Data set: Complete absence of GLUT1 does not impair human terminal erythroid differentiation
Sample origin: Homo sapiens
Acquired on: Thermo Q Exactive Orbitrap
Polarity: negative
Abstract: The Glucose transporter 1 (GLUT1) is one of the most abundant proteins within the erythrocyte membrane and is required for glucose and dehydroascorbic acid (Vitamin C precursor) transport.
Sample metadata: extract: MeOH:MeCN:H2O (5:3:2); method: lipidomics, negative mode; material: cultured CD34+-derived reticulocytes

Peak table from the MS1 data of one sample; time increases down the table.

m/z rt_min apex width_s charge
364.9515 4.76 2.0e4 3 -
174.9535 4.76 2.0e4 4 -
427.0188 4.76 1.9e4 5 -
127.0001 4.76 1.6e4 2 -
196.9938 4.76 1.5e4 3 -
472.0040 4.76 1.4e4 2 -
511.0176 4.76 1.2e4 2 -
180.9228 4.76 4.2e4 4 -
176.9486 4.76 3.5e4 2 -
183.0040 4.76 3.2e4 9 -
156.9420 4.76 2.9e4 2 -
145.0496 4.76 2.9e4 10 -
236.9160 4.76 2.6e4 3 -
244.9528 4.76 1.8e4 7 -
142.9431 4.76 1.8e4 6 -
227.9896 4.76 1.2e4 7 -
201.8923 4.77 3.7e4 2 -
174.9332 4.77 2.5e4 7 -
272.8836 4.77 1.6e4 2 -
161.0994 4.77 1.5e4 6 -
199.8966 4.78 6.9e4 3 -
274.8793 4.78 5.3e4 4 -
226.9943 4.78 4.9e4 9 -
278.8711 4.78 3.2e4 4 -
354.8521 4.78 2.0e4 3 -
949.1668 4.78 1.2e4 3 1
232.0906 4.78 1.1e4 4 -
1098.2025 4.78 9.9e3 2 -
277.8745 4.78 5.3e4 4 -
482.2547 4.78 2.6e4 4 2
217.9007 4.78 1.5e4 9 -
245.0666 4.78 1.1e4 4 -
269.1396 4.78 9.6e3 6 -
196.9010 4.79 1.4e5 4 -
215.0921 4.79 6.4e4 102 -
201.0763 4.79 3.5e4 84 -
159.0653 4.79 3.4e4 15 -
213.0765 4.79 3.1e4 67 -
247.0822 4.79 1.9e4 7 -
387.9561 4.79 1.7e4 4 -
229.0715 4.79 1.6e4 13 -
261.0980 4.79 1.5e4 6 -
331.1764 4.79 1.3e4 4 -
877.1435 4.79 1.3e4 2 -
185.0449 4.79 1.1e4 3 -
301.2021 4.79 1.1e4 6 -
175.0604 4.79 1.0e4 10 -
139.0221 4.79 1.0e4 3 -
260.1656 4.79 1.0e4 4 -
269.1760 4.79 9.7e3 11 -
926.0106 4.79 9.3e3 3 2
229.1807 4.79 8.1e3 3 -
231.0871 4.80 1.1e5 6 -
380.2574 4.80 1.1e5 6 1
221.0608 4.80 2.7e4 4 -
197.9009 4.80 2.3e4 3 -
340.9407 4.80 1.9e4 6 -
203.0555 4.80 1.8e4 7 -
406.2727 4.80 1.3e4 3 -
352.8563 4.80 1.2e4 3 -
271.1554 4.80 1.1e4 4 -
189.0397 4.80 1.0e4 10 -
595.1212 4.80 9.7e3 11 -
219.0871 4.80 9.0e3 3 -
219.1750 4.80 8.9e3 13 -
299.1137 4.80 7.8e3 3 -
221.0244 4.80 1.1e5 5 1
376.2260 4.80 7.8e4 6 1
131.0337 4.80 2.8e4 9 -
263.0717 4.80 2.6e4 4 -
303.1087 4.80 1.2e4 5 -
215.0558 4.80 1.1e4 9 -
331.9954 4.80 1.0e4 2 -
255.2455 4.80 9.3e3 12 -
249.9556 4.80 9.2e3 8 -
810.5299 4.81 4.6e4 7 1
303.2331 4.81 2.4e4 10 -
263.0354 4.81 2.3e4 5 -
410.9875 4.81 1.8e4 7 -
331.9590 4.81 1.7e4 8 -
247.0175 4.81 1.6e4 8 -
164.8882 4.81 1.4e4 4 -
217.0713 4.81 1.3e4 5 -
189.0762 4.81 1.2e4 8 -
246.9811 4.82 3.6e4 10 -
179.0133 4.82 3.2e4 8 -
279.1875 4.82 1.2e4 11 -
311.2229 4.82 8.6e3 3 -
328.9845 4.83 3.1e4 8 -
286.9739 4.83 1.3e4 6 -
411.0239 4.83 1.3e4 6 -
255.2220 4.83 1.3e4 8 -
166.0217 4.83 1.1e4 7 -
275.1655 4.83 1.1e4 10 -
311.2958 4.83 8.8e3 6 -
253.1809 4.83 8.4e3 12 -
329.0208 4.83 2.0e4 6 -
270.9427 4.83 1.0e4 8 -
222.8405 4.83 8.3e3 3 -
282.2520 4.84 3.1e4 10 -
352.9457 4.84 1.3e4 6 -
1086.1298 4.84 1.1e4 5 -
289.9485 4.84 1.0e4 7 -
169.0498 4.84 9.1e3 8 -
154.0975 4.84 7.4e3 2 -
195.0656 4.84 9.1e3 7 -
261.1497 4.84 8.3e3 6 -
364.9610 4.85 1.1e4 7 -
232.0612 4.85 6.4e3 4 -
367.9353 4.87 9.5e3 4 -
242.1841 4.87 6.3e3 3 -
819.1565 4.88 7.0e3 6 -
129.0181 4.88 6.9e3 3 -
1087.1272 4.88 7.6e3 5 -
587.9790 4.88 7.5e3 4 -
248.1736 4.88 7.5e3 6 -
178.0866 4.89 7.7e3 4 -
308.9162 4.89 7.3e3 4 -
192.9107 4.89 6.9e3 6 -
209.0927 4.90 8.7e3 4 -
313.2386 4.90 7.5e3 2 -
307.1553 4.90 7.5e3 4 -
323.1864 4.90 6.6e3 4 -
311.2229 4.90 6.4e3 3 -
166.0500 4.90 5.6e3 3 -
192.1023 4.92 7.0e3 6 -
139.0389 4.93 6.6e3 5 -
177.0913 4.94 8.9e3 10 -
727.1073 4.95 7.2e3 3 -
877.1253 4.95 8.7e3 8 -
329.1607 4.95 6.7e3 3 -
